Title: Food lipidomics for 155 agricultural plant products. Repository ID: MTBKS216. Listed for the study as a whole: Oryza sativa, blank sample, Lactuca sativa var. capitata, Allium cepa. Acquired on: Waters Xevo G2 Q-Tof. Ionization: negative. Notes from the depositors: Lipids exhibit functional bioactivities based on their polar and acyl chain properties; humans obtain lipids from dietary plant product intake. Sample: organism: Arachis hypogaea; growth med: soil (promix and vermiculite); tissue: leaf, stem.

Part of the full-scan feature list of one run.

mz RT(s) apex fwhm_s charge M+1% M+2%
697.4840 641 4.9e2 3 1 52 -
315.1944 641 2.4e2 3 - - -
951.5141 641 3.1e2 2 - - -
159.9788 642 3.2e2 4 - - -
137.0353 642 3.2e2 2 - - -
319.2214 642 2.6e2 2 - - -
115.9174 642 2.1e2 2 - - -
695.4682 642 7.4e2 4 - - -
219.8424 642 4.5e2 2 - - -
670.4468 642 2.6e2 2 - - -
300.2039 642 2.5e2 2 - - -
199.8054 643 3.4e2 2 - - -
148.0520 643 2.0e2 2 - - -
144.8855 643 6.0e2 2 - - -
299.8642 643 2.3e2 2 - - -
136.0499 643 2.6e2 1 - - -
181.9375 643 2.4e2 2 - - -
430.6239 644 3.9e2 1 - - -
322.7178 644 4.8e2 2 - - -
695.4585 644 6.7e2 8 - - -
195.8108 644 6.0e2 2 - - -
673.4589 644 4.6e2 2 - - -
734.4500 644 2.7e2 3 - - -
485.2791 644 2.9e2 4 - - -
672.4653 645 6.0e2 3 - - -
144.8811 645 4.2e2 2 - - -
107.0217 645 2.2e2 3 - - -
160.8422 645 2.3e2 4 - - -
802.5635 645 2.2e2 2 - - -
322.7213 645 2.1e2 2 - - -
697.4818 645 5.1e2 2 - - -
320.7182 645 4.8e2 2 - - -
344.1847 645 3.9e2 2 - - -
123.0564 645 2.2e2 3 - - -
195.8144 645 5.7e2 2 - - -
101.9342 645 2.5e2 2 - - -
300.2108 645 2.2e2 2 - - -
127.0464 646 2.2e2 2 - - -
199.8037 646 4.1e2 1 - - -
324.7118 646 2.5e2 2 - - -
255.8268 646 4.7e2 2 - - -
124.0516 646 3.5e2 2 - - -
485.2623 646 3.0e2 2 - - -
146.8790 647 2.7e2 4 - - -
133.0440 647 2.2e2 2 - - -
195.8086 647 6.7e2 2 - - -
700.5048 647 3.4e2 1 - - -
693.4537 647 3.4e2 2 - - -
257.8241 648 7.2e2 2 - - -
134.0351 648 2.0e2 4 - - -
756.4448 648 3.5e2 2 - - -
255.8151 648 2.6e2 2 - - -
231.9310 648 2.3e2 2 - - -
221.8428 648 4.0e2 2 - - -
187.9438 648 2.2e2 2 - - -
286.7564 648 2.1e2 5 - - -
101.9329 648 2.7e2 2 - - -
148.0503 648 2.2e2 2 - - -
669.4552 649 2.9e2 3 - - -
300.2051 649 2.7e2 2 - - -
696.4706 649 3.3e2 2 - - -
142.8824 649 5.4e2 4 - - -
146.9654 649 4.2e2 2 - - -
673.4753 649 3.5e2 2 - - -
430.6249 650 2.9e2 3 - - -
300.1990 650 2.3e2 2 - - -
695.4708 650 6.4e2 2 - - -
672.4656 650 4.8e2 6 - - -
221.8460 651 6.3e2 1 - - -
199.8075 651 4.4e2 1 - - -
697.4805 651 3.5e2 2 - - -
195.8112 651 5.4e2 2 - - -
377.2785 651 2.2e2 3 - - -
182.8377 652 2.3e2 1 - - -
696.4733 652 2.0e2 2 - - -
146.9638 652 5.4e2 2 - - -
139.0091 652 3.5e2 1 - - -
121.0415 652 3.4e2 4 - - -
696.4612 652 5.7e2 2 - - -
199.8044 652 3.3e2 3 - - -
951.5074 652 2.3e2 4 - - -
195.8072 653 5.3e2 5 - - -
699.5060 653 3.4e2 3 - - -
106.0409 653 3.3e2 2 - - -
134.8877 653 2.1e2 2 - - -
697.4852 653 4.3e2 2 - - -
171.0644 654 3.9e2 1 - - -
159.9761 654 3.8e2 2 - - -
148.0529 654 3.7e2 2 - - -
937.5309 654 4.1e2 3 - - -
221.8445 655 4.1e2 3 - - -
134.8952 655 2.2e2 2 - - -
938.5449 655 4.7e2 2 - - -
693.4410 655 3.9e2 1 - - -
119.9494 655 2.8e2 2 - - -
695.4646 655 9.0e2 2 - - -
134.0383 655 2.1e2 6 - - -
142.8791 656 4.6e2 2 - - -
673.4748 656 2.2e2 1 - - -
734.4554 656 2.1e2 3 - - -
